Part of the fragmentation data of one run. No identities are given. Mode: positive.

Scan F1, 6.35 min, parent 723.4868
687.449  44; 686.440  308; 685.435  999; 664.462  36; 663.452  119;
608.395  47; 607.395  75; 585.524  38; 551.328  55; 495.265  71

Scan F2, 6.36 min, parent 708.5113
708.518  388; 666.773  144; 664.453  186; 663.457  999; 607.393  464;
551.331  202; 507.307  110; 495.268  236; 383.140  186; 184.074  301

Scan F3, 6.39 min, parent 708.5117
708.506  451; 706.385  153; 664.462  390; 663.458  999; 607.399  448;
552.331  153; 551.316  215; 495.267  323; 383.151  155; 184.070  150

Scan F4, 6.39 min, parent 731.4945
731.490  100; 688.438  168; 687.444  999; 686.439  538; 685.437  76;
663.460  60; 589.523  69; 588.545  66; 448.281  43; 184.072  271

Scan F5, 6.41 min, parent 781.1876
781.190  257; 779.543  34; 778.543  86; 373.098  26; 372.105  28;
371.102  28; 355.065  22; 185.075  67; 184.072  999; 124.999  22

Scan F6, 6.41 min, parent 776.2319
772.519  158; 445.117  244; 371.103  530; 359.024  198; 355.071  509;
341.015  152; 299.061  222; 281.052  140; 223.062  390; 184.073  999

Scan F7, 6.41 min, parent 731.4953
688.448  220; 687.443  999; 686.442  644; 587.525  108; 586.529  121;
391.286  81; 339.284  88; 338.281  81; 227.038  68; 184.073  280

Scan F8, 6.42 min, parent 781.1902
781.189  514; 779.534  35; 778.534  55; 373.103  38; 372.103  38;
371.101  47; 300.061  29; 299.062  31; 185.074  46; 184.072  999

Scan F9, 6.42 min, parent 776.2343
446.121  239; 445.120  432; 429.087  488; 372.099  281; 371.100  859;
356.068  253; 355.069  999; 299.062  436; 223.061  321; 184.071  904

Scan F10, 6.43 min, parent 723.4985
687.451  44; 686.439  385; 685.438  999; 664.464  47; 663.452  154;
607.392  79; 585.525  44; 551.323  44; 495.269  29; 337.274  70

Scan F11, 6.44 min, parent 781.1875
781.188  322; 779.532  29; 778.539  63; 373.087  28; 372.103  28;
371.096  37; 355.066  34; 301.059  21; 185.076  65; 184.072  999

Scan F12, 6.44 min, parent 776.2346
774.531  189; 772.528  178; 445.118  292; 429.095  208; 372.102  396;
371.099  956; 355.070  520; 299.056  362; 281.051  196; 184.070  999

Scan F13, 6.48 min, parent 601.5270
601.529  999; 599.469  77; 562.963  75; 396.955  71; 311.221  75;
299.093  75; 272.944  75; 264.253  71; 237.122  71; 214.879  83

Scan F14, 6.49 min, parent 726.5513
687.446  75; 686.438  256; 685.435  999; 664.460  67; 586.521  175;
585.525  121; 390.271  77; 361.269  108; 338.276  73; 337.273  408

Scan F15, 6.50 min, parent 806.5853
804.555  74; 745.479  12; 621.488  13; 186.075  13; 185.075  23;
184.072  999; 86.096  11

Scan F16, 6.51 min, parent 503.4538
503.460  999; 501.511  69; 501.305  93; 455.725  62; 360.773  65;
307.972  109; 269.876  73; 196.864  60; 184.886  85; 80.949  65

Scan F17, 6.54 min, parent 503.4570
503.457  999; 501.371  74; 501.347  62; 441.709  64; 316.200  58;
276.893  52; 259.042  61; 254.820  67; 167.071  68; 148.980  56

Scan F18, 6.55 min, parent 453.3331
453.332  574; 451.330  92; 451.200  74; 450.375  139; 395.269  76;
256.808  105; 242.843  130; 193.043  76; 187.034  999; 82.944  72

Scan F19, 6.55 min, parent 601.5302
601.524  999; 599.615  120; 554.932  85; 551.238  87; 544.847  67;
383.333  67; 372.103  67; 363.790  83; 241.165  67; 172.978  63

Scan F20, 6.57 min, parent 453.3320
453.330  999; 450.415  44; 408.800  53; 397.037  45; 373.022  61;
223.109  60; 188.945  62; 188.036  45; 187.036  868; 140.088  44

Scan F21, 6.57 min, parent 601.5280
601.529  999; 599.450  53; 464.189  73; 376.191  68; 310.922  60;
266.846  60; 190.901  88; 179.996  49; 164.989  62; 132.987  70

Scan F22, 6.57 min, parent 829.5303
771.472  72; 770.482  340; 769.480  653; 647.485  125; 646.491  218;
645.482  999; 623.499  170; 217.043  70; 184.072  420; 146.980  306

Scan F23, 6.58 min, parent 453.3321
453.336  999; 451.254  40; 445.130  32; 436.432  64; 416.756  50;
393.308  36; 272.978  43; 233.038  43; 188.040  50; 187.034  894

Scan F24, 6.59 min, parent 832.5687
830.562  268; 829.554  977; 828.553  864; 771.490  114; 770.485  262;
769.460  187; 646.489  489; 645.485  313; 184.073  999; 146.981  99

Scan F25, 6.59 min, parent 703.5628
703.572  160; 700.526  111; 372.105  48; 364.257  184; 355.065  62;
341.818  46; 338.280  191; 337.272  293; 196.864  79; 184.072  999

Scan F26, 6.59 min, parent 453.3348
453.333  999; 451.229  60; 372.147  56; 302.255  41; 245.226  40;
234.977  37; 188.041  128; 187.037  787; 96.907  46; 80.948  84

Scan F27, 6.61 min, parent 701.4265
701.435  228; 659.568  62; 559.515  103; 497.335  64; 390.268  64;
364.260  89; 338.270  123; 337.272  267; 185.078  92; 184.070  999

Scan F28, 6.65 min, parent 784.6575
782.571  335; 782.199  31; 766.657  28; 649.514  22; 521.356  22;
264.265  47; 252.267  22; 186.077  22; 185.074  65; 184.072  999

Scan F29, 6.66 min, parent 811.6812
809.577  70; 808.569  338; 807.573  274; 792.663  46; 792.613  30;
349.708  25; 264.268  124; 186.075  64; 185.076  107; 184.072  999

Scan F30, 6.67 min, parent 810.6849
808.575  105; 807.652  23; 807.573  378; 806.653  25; 806.568  249;
792.672  37; 630.616  19; 264.268  36; 185.074  63; 184.072  999

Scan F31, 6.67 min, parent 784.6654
782.572  440; 781.547  30; 766.648  44; 641.513  30; 604.595  33;
586.604  25; 264.269  59; 185.072  32; 184.071  999; 125.000  37

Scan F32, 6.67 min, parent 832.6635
832.662  579; 830.562  279; 829.559  999; 828.548  984; 770.483  348;
769.481  307; 646.483  496; 645.490  464; 184.073  903; 146.984  222

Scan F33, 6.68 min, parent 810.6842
808.573  143; 807.662  38; 807.573  460; 806.569  377; 792.670  42;
641.517  37; 630.617  50; 264.267  49; 185.074  98; 184.071  999

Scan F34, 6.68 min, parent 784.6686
782.568  391; 782.496  43; 766.650  74; 641.507  28; 604.596  52;
265.265  38; 264.268  86; 252.268  42; 185.075  42; 184.072  999

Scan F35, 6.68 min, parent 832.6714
832.667  620; 830.557  359; 829.570  999; 828.551  714; 770.475  254;
769.472  239; 647.484  305; 646.499  425; 645.479  175; 184.070  701

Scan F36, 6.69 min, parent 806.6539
806.649  76; 804.554  43; 745.481  11; 630.622  18; 621.482  20;
264.271  26; 186.076  16; 185.076  63; 184.072  999

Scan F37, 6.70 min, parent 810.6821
808.577  116; 807.652  56; 807.572  331; 806.646  56; 806.566  230;
792.670  52; 630.615  42; 264.265  49; 185.076  71; 184.072  999

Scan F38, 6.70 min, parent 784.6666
782.569  268; 781.562  32; 767.658  39; 766.668  31; 605.604  47;
604.608  64; 265.266  38; 264.269  132; 185.068  48; 184.072  999

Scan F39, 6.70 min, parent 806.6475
806.644  80; 804.549  74; 792.676  14; 745.486  27; 641.514  11;
621.473  14; 264.267  61; 185.074  84; 184.072  999; 125.000  23

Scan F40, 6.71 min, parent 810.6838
808.572  138; 807.653  97; 807.576  457; 806.639  104; 806.574  267;
793.675  64; 792.670  49; 264.266  117; 185.075  142; 184.072  999

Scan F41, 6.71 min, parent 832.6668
832.663  828; 830.561  445; 829.553  999; 828.558  961; 770.479  358;
769.472  405; 646.488  594; 645.485  685; 184.071  868; 146.982  288

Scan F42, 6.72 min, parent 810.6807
808.578  192; 807.653  116; 807.573  406; 806.656  98; 806.570  258;
792.668  83; 630.620  78; 264.269  123; 185.075  121; 184.071  999

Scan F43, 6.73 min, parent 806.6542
806.647  183; 804.547  58; 792.675  17; 630.625  24; 622.486  15;
621.491  17; 264.267  77; 185.076  61; 184.072  999; 124.998  26

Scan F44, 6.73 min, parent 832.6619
832.667  999; 830.564  266; 829.565  648; 828.549  474; 771.492  180;
770.478  287; 769.486  341; 646.485  281; 645.485  375; 184.071  569

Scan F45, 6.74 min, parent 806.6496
806.642  154; 804.550  79; 793.683  24; 792.673  60; 745.477  24;
621.491  23; 264.267  88; 185.076  49; 184.072  999; 146.980  22

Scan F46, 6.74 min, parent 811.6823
808.663  134; 808.582  265; 807.652  142; 807.575  346; 793.678  172;
792.672  212; 630.623  112; 264.268  310; 185.074  125; 184.072  999

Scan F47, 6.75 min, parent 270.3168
254.241  999; 191.999  705

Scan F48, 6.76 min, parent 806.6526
806.641  127; 804.559  45; 792.671  25; 745.488  30; 630.620  23;
621.487  21; 264.265  48; 185.075  71; 184.072  999; 125.000  16

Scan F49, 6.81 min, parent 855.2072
855.210  999; 672.503  50; 445.128  52; 373.098  94; 371.096  152;
357.067  106; 356.069  107; 355.064  91; 298.075  50; 225.066  52

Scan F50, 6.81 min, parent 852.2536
445.109  215; 430.078  176; 429.084  304; 373.106  181; 371.102  530;
359.024  270; 355.072  999; 281.049  220; 225.042  205; 223.062  378

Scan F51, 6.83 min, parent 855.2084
855.205  999; 447.118  125; 445.120  68; 373.100  106; 372.097  86;
371.099  109; 357.060  85; 355.067  126; 299.067  55; 223.070  66

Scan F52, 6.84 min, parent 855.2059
855.205  999; 521.134  46; 445.113  62; 429.287  48; 373.100  125;
372.096  126; 371.099  58; 357.065  69; 356.070  87; 355.069  69

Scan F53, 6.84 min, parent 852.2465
503.104  293; 445.121  413; 372.097  424; 371.098  999; 360.024  279;
358.068  233; 356.071  770; 355.068  632; 342.015  236; 223.064  236

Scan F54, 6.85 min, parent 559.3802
395.087  369; 386.960  391; 298.344  347; 273.108  478; 219.212  347;
205.005  358; 193.195  347; 191.024  999; 129.988  413; 80.948  652

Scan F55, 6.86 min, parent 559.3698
557.338  305; 549.328  290; 513.057  282; 352.835  267; 326.957  229;
294.125  259; 270.999  229; 255.237  244; 221.977  366; 191.029  999

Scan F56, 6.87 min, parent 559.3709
559.378  999; 557.477  219; 556.403  294; 550.346  226; 539.798  212;
327.996  226; 196.861  253; 191.027  458; 182.961  246; 167.924  301

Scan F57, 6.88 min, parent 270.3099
270.314  999; 254.245  108; 214.971  124; 212.967  40; 158.084  77;
153.033  60; 80.946  88

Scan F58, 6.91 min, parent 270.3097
265.057  396; 254.245  534; 244.120  723; 187.218  999; 186.225  844;
141.998  585

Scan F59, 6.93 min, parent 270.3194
254.142  812; 234.143  906; 195.039  781; 136.966  999

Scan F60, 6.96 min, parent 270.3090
263.994  656; 255.252  770; 254.246  742; 240.846  742; 195.947  713;
186.221  713; 161.134  742; 134.975  999; 98.921  884

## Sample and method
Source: Homo sapiens
Instrument: maXis
Preparation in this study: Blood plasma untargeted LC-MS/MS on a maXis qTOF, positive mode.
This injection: clinical group: after antibiotics; treatment: probe drugs (omeprazole, dextromethorphan, caffeine, midazolam); time: 005 min after dosing; material: blood plasma; method: LC-MS/MS positive mode maXis
Project: INN - Drug Metabolism Blood
Keywords: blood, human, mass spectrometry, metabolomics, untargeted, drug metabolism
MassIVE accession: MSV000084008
